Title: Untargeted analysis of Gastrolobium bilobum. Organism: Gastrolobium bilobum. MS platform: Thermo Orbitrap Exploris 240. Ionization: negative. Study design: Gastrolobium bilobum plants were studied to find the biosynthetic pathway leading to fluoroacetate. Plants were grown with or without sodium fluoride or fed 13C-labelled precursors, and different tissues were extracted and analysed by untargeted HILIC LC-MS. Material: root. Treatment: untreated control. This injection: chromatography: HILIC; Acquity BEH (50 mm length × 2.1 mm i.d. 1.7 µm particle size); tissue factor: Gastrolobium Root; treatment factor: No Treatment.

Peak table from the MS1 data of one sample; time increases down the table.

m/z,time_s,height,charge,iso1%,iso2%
170.871,157,4.6e5,-,-,-
136.910,157,2.5e5,-,-,-
146.961,157,1.4e5,-,-,-
228.982,157,6.8e4,-,-,-
144.894,157,6.1e4,-,-,-
187.889,157,6.2e4,-,-,-
275.880,158,5.5e4,-,-,-
172.868,158,3.0e5,-,-,-
450.844,158,1.5e5,-,-,-
285.909,158,7.9e4,-,-,-
178.904,158,5.8e4,-,-,-
98.907,158,2.2e5,-,-,-
178.949,158,9.8e4,-,-,-
225.897,158,7.0e4,-,-,-
337.861,158,4.8e4,-,-,-
100.905,158,7.9e4,-,-,-
183.003,158,7.0e4,-,-,-
322.887,158,5.2e4,-,-,-
79.018,158,4.9e4,-,-,-
68.996,159,1.5e5,-,-,-
434.871,159,1.1e5,-,-,-
128.960,159,4.7e4,-,-,-
310.858,159,4.8e4,-,-,-
227.054,159,7.1e4,-,-,-
80.002,159,7.0e4,-,-,-
320.886,159,4.9e5,-,-,-
518.832,159,8.5e4,-,-,-
328.827,159,5.7e4,-,-,-
372.901,159,1.3e5,-,-,-
394.840,159,4.7e4,-,-,-
242.944,160,2.0e5,-,-,-
113.989,160,1.4e5,-,-,-
304.915,160,3.7e5,-,-,-
176.960,160,5.8e4,-,-,-
128.878,160,7.8e4,-,-,-
174.865,160,7.7e4,-,-,-
227.060,160,6.1e4,-,-,-
321.889,160,5.3e4,-,-,-
229.009,160,9.9e4,-,-,-
502.859,160,7.0e4,-,-,-
236.830,160,5.0e4,-,-,-
175.960,160,1.6e5,-,-,-
100.905,160,7.1e4,-,-,-
308.864,160,5.8e4,-,-,-
114.990,160,5.5e4,-,-,-
248.909,161,4.7e4,-,-,-
157.872,161,5.1e4,-,-,-
310.880,161,4.8e4,-,-,-
228.982,161,7.8e4,-,-,-
440.889,161,5.1e4,-,-,-
126.881,161,1.1e5,-,-,-
310.931,161,6.4e4,-,-,-
80.002,161,5.8e4,-,-,-
187.942,162,4.6e4,-,-,-
183.002,163,8.7e4,-,-,-
239.903,163,5.8e4,-,-,-
82.972,163,4.9e4,-,-,-
212.882,163,6.3e4,-,-,-
388.874,164,1.6e5,-,-,-
191.932,164,1.0e5,-,-,-
247.960,164,5.9e4,-,-,-
178.865,164,4.6e4,-,-,-
190.842,164,5.4e4,-,-,-
90.028,164,5.3e4,-,-,-
326.852,164,6.5e4,-,-,-
79.018,164,4.7e4,-,-,-
248.909,164,4.4e4,-,-,-
229.009,165,1.1e5,-,-,-
144.943,165,8.0e4,-,-,-
456.861,165,6.0e4,-,-,-
502.859,165,4.4e4,-,-,-
534.804,165,7.9e4,-,-,-
182.973,165,6.3e4,-,-,-
100.905,165,7.6e4,-,-,-
182.980,165,2.1e5,-,-,-
335.891,165,4.5e4,-,-,-
228.982,165,8.5e4,-,-,-
220.962,165,6.0e4,-,-,-
129.976,166,6.8e4,-,-,-
214.880,166,4.7e4,-,-,-
100.905,166,6.0e4,-,-,-
207.976,166,5.0e4,-,-,-
227.059,166,7.7e4,-,-,-
342.824,167,4.5e4,-,-,-
100.905,167,5.9e4,-,-,-
120.032,167,2.0e5,-,-,-
394.839,167,6.0e4,-,-,-
128.960,167,5.5e4,-,-,-
335.891,167,4.8e4,-,-,-
228.979,167,1.0e5,-,-,-
100.905,167,6.7e4,-,-,-
164.957,168,4.5e4,-,-,-
155.874,168,4.4e4,-,-,-
161.046,168,4.4e4,-,-,-
182.974,168,7.0e4,-,-,-
328.827,168,6.3e4,-,-,-
192.928,168,4.7e4,-,-,-
264.882,169,5.6e4,-,-,-
227.054,169,8.4e4,-,-,-
239.903,169,5.5e4,-,-,-
228.982,169,6.8e4,-,-,-
66.010,169,1.1e5,-,-,-
96.020,169,5.3e4,-,-,-
93.021,170,1.7e5,-,-,-
79.018,170,5.6e4,-,-,-
466.817,171,1.2e5,-,-,-
231.955,171,4.5e4,-,-,-
136.910,171,1.5e5,-,-,-
183.003,171,8.5e4,-,-,-
80.002,172,4.9e4,-,-,-
188.888,172,4.5e4,-,-,-
91.024,172,5.6e4,-,-,-
182.972,172,5.0e4,-,-,-
100.905,172,6.9e4,-,-,-
128.960,172,4.7e4,-,-,-
91.011,172,5.0e4,-,-,-
353.849,172,5.0e4,-,-,-
337.861,172,5.7e4,-,-,-
227.052,172,5.1e4,-,-,-
308.864,173,7.3e4,-,-,-
227.059,173,7.7e4,-,-,-
328.827,173,6.0e4,-,-,-
248.887,173,4.4e4,-,-,-
96.020,173,4.9e4,-,-,-
226.927,174,5.1e4,-,-,-
174.865,174,4.6e4,-,-,-
187.942,174,5.0e4,-,-,-
203.074,174,5.6e4,-,-,-
100.905,174,6.2e4,-,-,-
482.789,174,6.2e4,-,-,-
248.887,174,4.7e4,-,-,-
100.905,174,6.6e4,-,-,-
190.842,174,5.8e4,-,-,-
174.961,175,5.0e4,-,-,-
136.984,175,4.5e4,-,-,-
227.061,175,7.7e4,-,-,-
275.879,175,4.9e4,-,-,-
228.961,175,2.5e5,-,-,-
342.825,175,5.6e4,-,-,-
146.035,175,7.3e4,-,-,-
154.974,176,3.9e5,-,-,-
207.919,176,3.2e5,-,-,-
228.979,176,1.2e5,-,-,-
258.959,176,6.0e4,-,-,-
68.996,176,2.1e5,-,-,-
280.938,176,1.1e5,-,-,-
334.863,176,9.3e4,-,-,-
184.993,176,1.7e5,-,-,-
102.949,176,1.6e5,-,-,-
210.884,176,1.0e5,-,-,-
208.977,176,6.9e4,-,-,-
163.929,176,1.0e5,-,-,-
239.903,176,5.1e4,-,-,-
306.938,176,2.5e5,-,-,-
328.827,176,6.9e4,-,-,-
207.931,176,6.7e4,-,-,-
246.988,176,5.5e4,-,-,-
232.952,176,8.8e4,-,-,-
150.983,177,4.7e4,-,-,-
366.984,177,1.3e5,-,-,-
212.882,177,8.0e4,-,-,-
162.893,177,5.9e4,-,-,-
108.936,177,5.9e4,-,-,-
134.988,177,4.4e4,-,-,-
181.977,177,1.3e5,-,-,-
231.955,177,7.1e4,-,-,-
100.905,177,6.0e4,-,-,-
410.812,177,5.6e4,-,-,-
408.823,177,4.5e4,-,-,-
188.933,177,1.7e5,-,-,-
179.981,177,7.7e4,-,-,-
161.046,177,4.5e4,-,-,-
336.859,177,4.7e5,-,-,-
248.961,177,4.7e4,-,-,-
82.028,177,4.4e4,-,-,-
152.979,177,2.3e5,-,-,-
326.830,177,1.7e5,-,-,-
235.926,177,2.1e5,-,-,-
258.951,177,1.4e5,-,-,-
257.955,177,1.2e5,-,-,-
163.025,177,5.3e4,-,-,-
204.957,178,2.3e5,-,-,-
353.849,178,7.0e4,-,-,-
128.975,178,6.8e4,-,-,-
482.789,178,6.4e4,-,-,-
307.856,178,6.0e4,-,-,-
102.949,178,1.2e5,-,-,-
166.994,178,1.8e5,-,-,-
297.985,178,8.8e4,-,-,-
220.962,179,6.3e4,-,-,-
210.950,179,9.0e4,-,-,-
225.897,179,5.8e4,-,-,-
207.931,179,5.1e4,-,-,-
248.887,179,5.9e4,-,-,-
178.865,179,5.0e4,-,-,-
275.880,179,4.5e4,-,-,-
91.000,179,3.6e5,-,-,-
289.937,179,1.1e5,-,-,-
316.801,179,4.5e4,-,-,-
161.885,179,5.5e4,-,-,-
194.989,179,4.9e4,-,-,-
332.870,179,4.6e4,-,-,-
199.887,180,1.5e5,-,-,-
196.894,180,1.1e5,-,-,-
184.950,180,7.5e4,-,-,-
273.020,180,5.8e4,-,-,-
164.928,180,4.7e4,-,-,-
224.909,180,1.2e5,-,-,-
197.890,180,4.4e5,-,-,-
363.973,180,4.7e4,-,-,-
384.846,180,5.2e4,-,-,-
204.085,180,6.9e4,-,-,-
178.957,180,5.1e4,-,-,-
335.890,180,5.1e4,-,-,-
203.074,180,4.9e4,-,-,-
153.900,181,8.1e4,-,-,-
408.823,181,5.7e4,-,-,-
404.846,181,1.2e5,-,-,-
182.978,181,2.6e5,-,-,-
87.009,181,2.2e5,-,-,-
228.979,181,1.2e5,-,-,-
308.864,181,6.6e4,-,-,-
174.865,181,5.1e4,-,-,-
346.978,181,3.3e5,-,-,-
182.978,181,2.4e5,-,-,-
232.764,181,7.9e4,-,-,-
232.932,181,4.9e4,-,-,-
246.988,181,4.7e4,-,-,-
93.008,182,5.8e5,-,-,-
214.880,182,9.3e4,-,-,-
210.984,182,1.6e5,-,-,-
128.960,182,5.6e4,-,-,-
230.766,182,5.0e4,-,-,-
90.028,182,5.0e4,-,-,-
257.955,182,4.8e4,-,-,-
376.812,182,4.7e4,-,-,-
162.894,182,4.5e4,-,-,-
386.841,182,2.2e5,-,-,-
189.858,182,2.0e5,-,-,-
183.005,182,5.1e4,-,-,-
187.942,183,6.6e4,-,-,-
244.985,183,1.2e5,-,-,-
82.972,183,6.4e4,-,-,-
232.945,183,4.6e4,-,-,-
80.002,183,6.3e4,-,-,-
182.979,183,2.5e5,-,-,-
194.989,183,5.3e4,-,-,-
220.962,183,4.6e4,-,-,-
135.042,184,4.7e4,-,-,-
79.018,184,5.3e4,-,-,-
68.002,184,1.2e5,-,-,-
191.855,184,5.2e4,-,-,-
121.039,184,4.8e4,-,-,-
161.046,184,4.6e4,-,-,-
228.979,185,1.1e5,-,-,-
168.836,185,4.4e4,-,-,-
340.836,185,7.2e4,-,-,-
187.861,185,2.9e5,-,-,-
228.982,185,7.5e4,-,-,-
112.980,185,6.5e4,-,-,-
476.777,185,4.9e4,-,-,-
82.972,186,4.6e4,-,-,-
113.989,186,1.8e5,-,-,-
271.167,186,5.7e4,-,-,-
168.989,186,1.0e5,-,-,-
363.973,186,5.3e4,-,-,-
234.761,186,6.4e4,-,-,-
96.020,186,5.7e4,-,-,-
342.825,186,4.8e4,-,-,-
160.842,187,2.7e5,-,-,-
456.861,188,7.1e4,-,-,-
224.909,188,5.0e4,-,-,-
228.979,188,9.9e4,-,-,-
226.801,188,7.3e4,-,-,-
190.923,188,4.7e4,-,-,-
227.053,188,7.6e4,-,-,-
114.990,189,5.3e4,-,-,-
472.834,189,1.1e5,-,-,-
228.979,189,1.0e5,-,-,-
232.764,189,5.9e4,-,-,-
258.916,190,3.5e5,-,-,-
376.813,190,4.4e4,-,-,-
229.009,190,1.1e5,-,-,-
408.823,190,7.3e4,-,-,-
68.002,190,1.2e5,-,-,-
80.002,190,5.3e4,-,-,-
182.979,191,2.2e5,-,-,-
96.020,191,5.7e4,-,-,-
378.918,191,4.4e4,-,-,-
264.882,191,9.2e4,-,-,-
326.903,191,2.7e5,-,-,-
212.882,191,4.6e4,-,-,-
182.974,191,6.5e4,-,-,-
79.018,191,5.0e4,-,-,-
228.982,192,6.3e4,-,-,-
155.874,192,9.8e4,-,-,-
310.931,192,8.3e4,-,-,-
182.980,193,1.8e5,-,-,-
162.839,193,2.8e5,-,-,-
224.803,193,9.6e4,-,-,-
194.989,193,5.5e4,-,-,-
164.836,193,1.1e5,-,-,-
96.020,193,5.1e4,-,-,-
232.764,194,5.8e4,-,-,-
212.882,194,4.5e4,-,-,-
229.009,194,7.1e4,-,-,-
182.973,194,6.8e4,-,-,-
114.990,194,4.6e4,-,-,-
144.992,194,4.6e4,-,-,-
400.857,195,4.6e4,-,-,-
121.039,195,4.5e4,-,-,-
68.996,195,1.9e5,-,-,-
462.878,195,5.9e4,-,-,-
91.000,195,3.9e5,-,-,-
332.869,195,8.3e4,-,-,-
344.979,196,8.2e4,-,-,-
79.018,196,6.4e4,-,-,-
378.918,196,4.5e4,-,-,-
91.000,196,4.1e5,-,-,-
182.978,196,1.4e5,-,-,-
238.870,196,5.2e4,-,-,-
182.972,196,6.0e4,-,-,-
190.888,196,4.9e4,-,-,-
275.906,196,6.0e4,-,-,-
132.992,197,5.8e5,-,-,-
322.914,197,4.7e4,-,-,-
138.860,197,6.8e4,-,-,-
394.891,197,1.8e5,-,-,-
96.020,198,5.2e4,-,-,-
227.053,198,5.0e4,-,-,-
234.872,198,4.4e4,-,-,-
384.862,198,5.2e4,-,-,-
80.002,198,4.9e4,-,-,-
157.872,198,6.4e4,-,-,-
316.875,198,5.9e4,-,-,-
164.957,199,9.9e4,-,-,-
316.948,199,1.1e5,-,-,-
161.046,199,4.5e4,-,-,-
68.996,199,1.8e5,-,-,-
254.926,199,5.3e4,-,-,-
182.979,199,1.2e5,-,-,-
227.060,199,6.1e4,-,-,-
232.944,200,8.2e4,-,-,-
133.014,200,6.2e4,-,-,-
132.992,200,4.7e5,-,-,-
68.996,200,1.5e5,-,-,-
93.008,201,4.7e5,-,-,-
384.936,201,6.2e4,-,-,-
57.976,201,5.2e4,-,-,-
79.018,201,4.5e4,-,-,-
68.996,202,1.7e5,-,-,-
240.871,202,6.4e4,-,-,-
343.894,202,4.8e4,-,-,-
227.059,202,6.3e4,-,-,-
234.872,202,4.5e4,-,-,-
163.986,202,5.7e4,-,-,-
363.973,202,4.7e4,-,-,-
100.934,203,4.4e5,-,-,-
182.974,203,5.3e4,-,-,-
248.960,203,2.4e5,-,-,-
102.957,203,1.0e5,-,-,-
210.969,203,4.9e4,-,-,-
100.934,203,5.1e5,-,-,-
157.931,203,5.2e4,-,-,-
129.976,203,1.9e5,-,-,-
170.833,203,7.8e4,-,-,-
197.963,204,5.1e5,-,-,-
168.836,204,5.5e4,-,-,-
66.010,204,8.7e4,-,-,-
80.002,204,4.7e4,-,-,-
238.932,204,5.8e4,-,-,-
367.906,204,5.1e4,-,-,-
227.055,205,6.0e4,-,-,-
247.960,205,1.5e5,-,-,-
101.981,205,6.6e4,-,-,-
99.926,205,1.0e5,-,-,-
171.947,205,2.1e5,-,-,-
177.903,205,1.2e5,-,-,-
172.831,205,5.2e4,-,-,-
173.926,205,3.6e5,-,-,-
101.941,205,6.3e4,-,-,-
273.891,205,5.5e4,-,-,-
116.929,206,5.7e5,-,-,-
129.936,206,1.9e5,-,-,-
265.951,206,6.3e4,-,-,-
182.978,206,7.2e4,-,-,-
119.908,206,5.3e4,-,-,-
196.902,206,4.4e4,-,-,-
119.947,206,9.7e4,-,-,-
396.891,207,5.9e4,-,-,-
163.897,207,1.2e5,-,-,-
262.912,207,4.5e4,-,-,-
213.880,207,2.8e5,-,-,-
117.929,207,8.4e4,-,-,-
99.926,207,1.2e5,-,-,-
96.020,207,4.4e4,-,-,-
147.927,207,4.4e4,-,-,-
194.906,208,4.4e5,-,-,-
328.904,208,1.0e5,-,-,-
215.877,208,1.2e5,-,-,-
